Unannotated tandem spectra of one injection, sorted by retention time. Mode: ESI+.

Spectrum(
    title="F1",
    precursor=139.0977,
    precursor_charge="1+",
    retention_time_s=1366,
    mz=[139.098,122.071,97.077,107.061,113.964,98.072,112.087,122.079,56.050,70.066,111.092,56.943,98.097,96.056,96.081,95.061,97.064,81.045,66.035,85.051,122.097,72.081,124.051,98.048,83.061,98.080,98.061,94.066],
    RelativeIntensity=[100,39,28,19,10,9,9,8,7,7,6,6,6,6,6,6,5,5,5,5,5,4,4,4,4,4,4,4]
)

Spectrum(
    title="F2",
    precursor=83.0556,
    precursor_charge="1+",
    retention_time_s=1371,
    mz=[57.054,56.050,67.030],
    RelativeIntensity=[100,77,2]
)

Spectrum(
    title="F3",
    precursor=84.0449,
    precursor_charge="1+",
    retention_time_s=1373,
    mz=[84.045,57.054,56.050,67.030],
    RelativeIntensity=[100,52,36,1]
)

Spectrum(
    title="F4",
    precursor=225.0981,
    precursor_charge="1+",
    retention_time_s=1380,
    mz=[179.093,183.088,165.077,137.082,155.093,113.083,141.077,197.103,136.087,70.066,113.964,198.077,184.062,141.959,159.969,182.092,159.981,207.088,161.082,184.038,201.973,174.991,95.061,138.103,95.086,185.070,184.018,126.103],
    RelativeIntensity=[100,89,69,68,61,58,46,46,30,25,22,20,19,19,17,15,12,12,12,12,11,11,11,10,10,10,9,9]
)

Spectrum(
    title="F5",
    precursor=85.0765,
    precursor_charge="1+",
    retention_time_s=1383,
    mz=[85.077,58.066,68.050,63.078],
    RelativeIntensity=[100,19,17,1]
)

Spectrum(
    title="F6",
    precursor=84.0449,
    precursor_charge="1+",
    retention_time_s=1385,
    mz=[84.045,57.054,56.050,67.030],
    RelativeIntensity=[100,44,33,1]
)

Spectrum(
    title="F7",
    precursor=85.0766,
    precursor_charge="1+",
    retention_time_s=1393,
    mz=[85.077,58.066,68.050,56.940,77.028],
    RelativeIntensity=[100,18,17,2,2]
)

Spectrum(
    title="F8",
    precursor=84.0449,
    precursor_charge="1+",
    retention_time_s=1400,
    mz=[84.045,57.054,56.050,67.030],
    RelativeIntensity=[100,40,30,1]
)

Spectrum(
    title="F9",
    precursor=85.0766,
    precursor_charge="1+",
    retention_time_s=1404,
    mz=[85.077,58.066,68.050,68.011,83.106],
    RelativeIntensity=[100,19,18,1,1]
)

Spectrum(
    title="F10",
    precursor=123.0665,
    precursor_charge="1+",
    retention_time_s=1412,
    mz=[82.053,123.067,81.045,96.056,54.035,95.061,96.064,106.065,68.050,96.081,83.056],
    RelativeIntensity=[100,57,14,6,5,4,4,3,2,2,2]
)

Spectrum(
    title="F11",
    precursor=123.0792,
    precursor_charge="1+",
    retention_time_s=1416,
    mz=[79.018,70.013,56.965,123.080,61.008,88.024,82.053,91.028,82.066,102.034],
    RelativeIntensity=[100,82,31,23,15,9,5,4,3,2]
)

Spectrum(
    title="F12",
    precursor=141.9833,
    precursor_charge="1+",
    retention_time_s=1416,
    mz=[118.968,141.983,59.931,100.957,113.091],
    RelativeIntensity=[100,22,12,10,2]
)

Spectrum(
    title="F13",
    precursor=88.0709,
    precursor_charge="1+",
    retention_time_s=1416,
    mz=[61.048,60.045,61.042,72.045],
    RelativeIntensity=[100,95,16,3]
)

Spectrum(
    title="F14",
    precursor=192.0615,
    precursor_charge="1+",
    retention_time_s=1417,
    mz=[128.019,110.009,151.035,82.014,100.025,146.030,68.983,86.993],
    RelativeIntensity=[100,61,16,12,6,6,6,3]
)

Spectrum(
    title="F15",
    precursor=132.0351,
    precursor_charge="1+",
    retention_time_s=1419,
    mz=[88.005,89.003,79.000,79.997,115.964,122.019,111.021,97.010,117.960,79.018,104.009,91.009,99.004,100.014,80.993,116.972,98.008,112.018,127.923,56.965,71.978],
    RelativeIntensity=[100,63,40,21,20,13,11,10,9,7,7,6,5,5,4,4,4,3,2,2,2]
)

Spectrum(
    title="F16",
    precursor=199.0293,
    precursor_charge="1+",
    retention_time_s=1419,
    mz=[158.003,106.992,125.003,176.014,78.998,130.008,116.976,97.008,148.018,199.029],
    RelativeIntensity=[100,90,44,18,6,6,5,3,3,2]
)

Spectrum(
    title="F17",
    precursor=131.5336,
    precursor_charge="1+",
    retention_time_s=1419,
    mz=[88.005,79.000,115.964,122.019,79.019,111.021,97.010,70.013],
    RelativeIntensity=[100,50,15,11,10,7,7,4]
)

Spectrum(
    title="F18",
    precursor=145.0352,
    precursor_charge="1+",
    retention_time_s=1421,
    mz=[122.020,121.966,104.009,145.035,103.956,62.930,140.030,131.962],
    RelativeIntensity=[100,38,12,9,8,5,4,2]
)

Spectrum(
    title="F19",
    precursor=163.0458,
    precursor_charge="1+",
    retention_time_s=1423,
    mz=[163.046,140.030,122.019,150.014,148.977,130.967,132.004,138.034,145.035,104.009],
    RelativeIntensity=[100,99,22,22,14,13,7,5,4,3]
)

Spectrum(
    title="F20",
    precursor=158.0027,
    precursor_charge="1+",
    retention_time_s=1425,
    mz=[125.003,106.992,97.008,78.998,130.008,148.019,158.003,63.003],
    RelativeIntensity=[100,87,16,15,8,8,6,3]
)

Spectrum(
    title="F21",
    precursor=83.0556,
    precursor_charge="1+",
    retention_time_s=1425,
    mz=[56.050,57.054,60.418,67.055,59.657],
    RelativeIntensity=[100,78,3,3,3]
)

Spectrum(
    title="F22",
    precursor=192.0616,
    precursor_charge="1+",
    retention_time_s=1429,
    mz=[128.020,110.009,151.035,146.030,82.014,100.025,113.964,168.940,118.984,123.965,68.983,86.993,141.959,169.028,169.035,168.025,140.030],
    RelativeIntensity=[100,33,16,11,8,7,6,6,5,4,4,4,3,2,2,2,2]
)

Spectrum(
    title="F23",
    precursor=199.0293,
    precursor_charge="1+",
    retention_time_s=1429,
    mz=[158.003,106.992,125.003,176.013,78.998,130.008,116.977,97.008,74.097,148.018],
    RelativeIntensity=[100,85,50,24,6,5,4,4,3,2]
)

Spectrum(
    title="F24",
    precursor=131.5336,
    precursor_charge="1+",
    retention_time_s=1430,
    mz=[88.005,122.020,99.004,79.000,88.024,104.009,80.993,79.019,115.964,97.010,111.021,70.013,116.972,79.925],
    RelativeIntensity=[100,73,32,24,14,14,12,11,10,10,5,3,3,2]
)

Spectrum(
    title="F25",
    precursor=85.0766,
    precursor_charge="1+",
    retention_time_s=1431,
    mz=[85.077,68.050,57.045],
    RelativeIntensity=[100,14,9]
)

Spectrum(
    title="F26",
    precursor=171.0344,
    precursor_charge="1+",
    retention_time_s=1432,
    mz=[130.008,148.019,97.008,120.024,78.998,102.014,118.984,89.072,72.045,171.034,109.979,88.953,113.964,68.953,127.990,106.992,154.908,88.982],
    RelativeIntensity=[100,72,31,23,22,9,6,6,5,4,4,3,2,2,2,2,2,2]
)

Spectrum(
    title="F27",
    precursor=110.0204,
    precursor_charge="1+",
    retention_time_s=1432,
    mz=[77.999,87.005,72.938],
    RelativeIntensity=[100,70,3]
)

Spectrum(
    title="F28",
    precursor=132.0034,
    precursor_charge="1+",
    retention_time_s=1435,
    mz=[122.020,88.005,99.004,89.002,104.009,80.993,79.018,79.000,132.004,115.964,79.997,98.008,111.021,116.972,117.960,97.010],
    RelativeIntensity=[100,46,32,26,10,8,8,6,6,5,4,4,3,3,3,2]
)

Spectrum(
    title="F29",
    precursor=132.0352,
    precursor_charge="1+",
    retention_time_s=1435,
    mz=[122.020,88.005,89.003,99.004,104.009,80.993,115.964,88.024,79.018,97.010,79.000,98.008,79.997,117.960,116.972,111.020,97.029,82.053,100.014,126.998],
    RelativeIntensity=[100,55,40,39,12,9,8,8,7,7,5,5,4,3,3,3,2,2,2,2]
)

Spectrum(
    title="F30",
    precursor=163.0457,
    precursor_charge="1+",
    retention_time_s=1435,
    mz=[140.030,163.046,122.019,150.014,148.977,130.967,138.034,132.004,104.009,145.035],
    RelativeIntensity=[100,83,14,7,5,5,4,3,3,2]
)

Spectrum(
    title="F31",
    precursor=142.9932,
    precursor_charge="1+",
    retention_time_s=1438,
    mz=[120.024,102.013,138.034,97.008,78.998,130.967,101.071,122.019,132.004,71.930,60.987,136.179,135.086,50.039,133.838,102.017,82.063],
    RelativeIntensity=[100,15,11,8,7,7,5,5,3,3,3,3,3,2,2,2,2]
)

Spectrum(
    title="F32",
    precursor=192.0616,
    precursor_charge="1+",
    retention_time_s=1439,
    mz=[128.020,110.009,146.030,113.964,151.035,168.940,100.025,166.988,148.977,82.014,141.959,86.993,109.903,150.930,169.035,123.965,118.984,68.983,131.974,128.951,169.028],
    RelativeIntensity=[100,32,13,11,11,11,8,6,6,6,5,5,5,4,4,4,4,3,2,2,2]
)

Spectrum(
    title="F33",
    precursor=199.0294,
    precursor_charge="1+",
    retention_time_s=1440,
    mz=[158.003,106.992,125.003,176.013,78.998,74.097,116.976,97.008,130.008,126.956,100.076],
    RelativeIntensity=[100,85,48,22,7,5,4,3,3,2,2]
)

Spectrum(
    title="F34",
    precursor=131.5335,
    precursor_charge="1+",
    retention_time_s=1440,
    mz=[122.019,88.005,99.004,79.000,88.024,79.018,115.964,97.010,111.020,80.993,104.009,89.940,60.045,116.972,56.965,107.951,100.014,126.999],
    RelativeIntensity=[100,97,35,16,15,14,9,9,7,7,7,4,4,3,3,3,2,2]
)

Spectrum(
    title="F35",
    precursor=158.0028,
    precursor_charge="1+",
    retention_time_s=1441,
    mz=[125.003,106.992,97.008,78.998,148.019,130.008,158.003,116.977,63.003],
    RelativeIntensity=[100,71,18,10,6,6,5,2,2]
)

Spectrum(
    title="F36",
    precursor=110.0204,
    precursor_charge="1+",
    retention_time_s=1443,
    mz=[77.999,87.005,72.938,68.994],
    RelativeIntensity=[100,93,3,3]
)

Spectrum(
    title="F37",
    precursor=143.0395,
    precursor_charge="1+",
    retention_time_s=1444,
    mz=[120.024,102.013,138.034,130.966,101.071,97.008,122.019,78.998,143.039,60.987,132.004,63.927,75.915],
    RelativeIntensity=[100,16,12,11,9,7,6,6,5,5,5,3,3]
)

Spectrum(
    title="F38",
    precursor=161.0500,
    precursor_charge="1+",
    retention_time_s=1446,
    mz=[138.034,161.050,120.024,128.951,119.957,102.013,55.935],
    RelativeIntensity=[100,34,14,5,4,3,2]
)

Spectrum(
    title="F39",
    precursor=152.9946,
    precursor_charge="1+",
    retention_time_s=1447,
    mz=[111.969,89.003,130.017,70.942,129.979,112.018,79.997,102.022,112.007,84.012,98.008,95.061,88.953,107.001,117.959,140.975,148.027,88.005,152.995,70.980,100.014,135.970,130.967,148.977,91.009,113.964,88.024,136.087],
    RelativeIntensity=[100,87,76,40,33,23,21,20,18,15,14,12,12,11,10,9,9,8,8,7,7,5,5,5,5,5,5,5]
)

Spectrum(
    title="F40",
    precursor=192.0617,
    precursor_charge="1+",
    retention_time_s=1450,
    mz=[128.020,110.009,168.940,146.030,113.964,151.035,109.903,166.988,82.014,148.977,150.930,100.025,141.959,123.965,131.974,168.984,136.964,169.035,68.983,86.993,130.967,127.914,105.004,186.936,151.025,149.956],
    RelativeIntensity=[100,31,19,15,15,12,9,9,8,6,6,5,5,5,4,4,4,4,3,3,3,3,2,2,2,2]
)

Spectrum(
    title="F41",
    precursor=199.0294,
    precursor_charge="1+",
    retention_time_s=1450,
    mz=[158.003,106.992,125.003,176.013,74.097,78.998,126.956,116.977,97.008,100.076,130.008],
    RelativeIntensity=[100,85,70,29,11,6,5,4,4,4,2]
)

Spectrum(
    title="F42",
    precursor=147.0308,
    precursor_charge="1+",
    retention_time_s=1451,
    mz=[124.015,123.965,147.031,142.026,122.019,106.005,64.928,105.954],
    RelativeIntensity=[100,17,10,8,5,4,2,2]
)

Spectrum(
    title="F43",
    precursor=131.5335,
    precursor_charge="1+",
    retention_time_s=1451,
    mz=[122.019,88.005,99.004,88.024,97.010,79.018,104.009,80.993,115.964,79.000,107.951,89.940,116.972,97.029,71.930,125.961,111.021,75.027,56.965,72.081],
    RelativeIntensity=[100,89,37,14,13,11,9,9,7,6,6,5,5,5,4,3,3,3,3,3]
)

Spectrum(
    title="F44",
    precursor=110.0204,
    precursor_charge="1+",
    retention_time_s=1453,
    mz=[77.999,87.005,68.994,72.938],
    RelativeIntensity=[100,75,3,2]
)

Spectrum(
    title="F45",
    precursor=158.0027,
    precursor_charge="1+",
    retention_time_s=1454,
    mz=[125.003,106.992,97.008,78.998,158.003,148.019,130.008,63.003],
    RelativeIntensity=[100,73,18,12,5,4,3,2]
)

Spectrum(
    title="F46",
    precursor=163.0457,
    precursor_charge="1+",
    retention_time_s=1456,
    mz=[140.030,163.046,122.019,150.014,138.034,148.977,139.982,130.967,89.060,145.035,57.071],
    RelativeIntensity=[100,78,15,4,4,3,3,3,3,2,2]
)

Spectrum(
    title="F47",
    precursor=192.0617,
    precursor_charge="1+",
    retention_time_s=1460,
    mz=[128.019,168.940,110.009,113.964,146.030,109.903,150.930,82.014,148.977,151.035,166.987,100.025,169.035,123.964,86.993,127.914,141.959,68.983,131.974,130.966,105.004],
    RelativeIntensity=[100,31,25,13,12,12,9,9,8,8,8,6,5,5,3,3,3,2,2,2,2]
)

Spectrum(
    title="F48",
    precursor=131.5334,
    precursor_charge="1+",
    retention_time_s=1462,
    mz=[122.019,88.005,99.004,104.009,88.024,79.000,80.993,89.940,79.018,115.965,107.951,97.010,71.930,97.008,125.961,116.972,56.965],
    RelativeIntensity=[100,51,39,11,10,10,8,7,6,6,6,5,4,4,4,3,2]
)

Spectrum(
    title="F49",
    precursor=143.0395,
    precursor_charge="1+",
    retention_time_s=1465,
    mz=[120.024,102.013,101.071,97.008,138.034,78.998,60.987,117.992,130.966,54.959,97.101,114.896,54.009,81.959,51.082],
    RelativeIntensity=[100,18,11,9,6,6,6,5,4,4,3,3,3,3,2]
)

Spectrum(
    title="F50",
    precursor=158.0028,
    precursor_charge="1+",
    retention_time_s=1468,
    mz=[125.003,106.992,97.008,78.998,158.003,148.019,130.008],
    RelativeIntensity=[100,80,18,12,4,2,2]
)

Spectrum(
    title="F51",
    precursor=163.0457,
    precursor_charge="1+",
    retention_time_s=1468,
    mz=[140.030,163.046,122.019,89.060,139.981,138.034,150.014,57.071,132.081,130.966,148.977],
    RelativeIntensity=[100,80,14,6,6,5,3,3,2,2,2]
)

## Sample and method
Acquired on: Q Exactive
Run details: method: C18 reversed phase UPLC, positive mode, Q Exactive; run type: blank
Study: Massive Cotton pos gutcontent faeces
Accession: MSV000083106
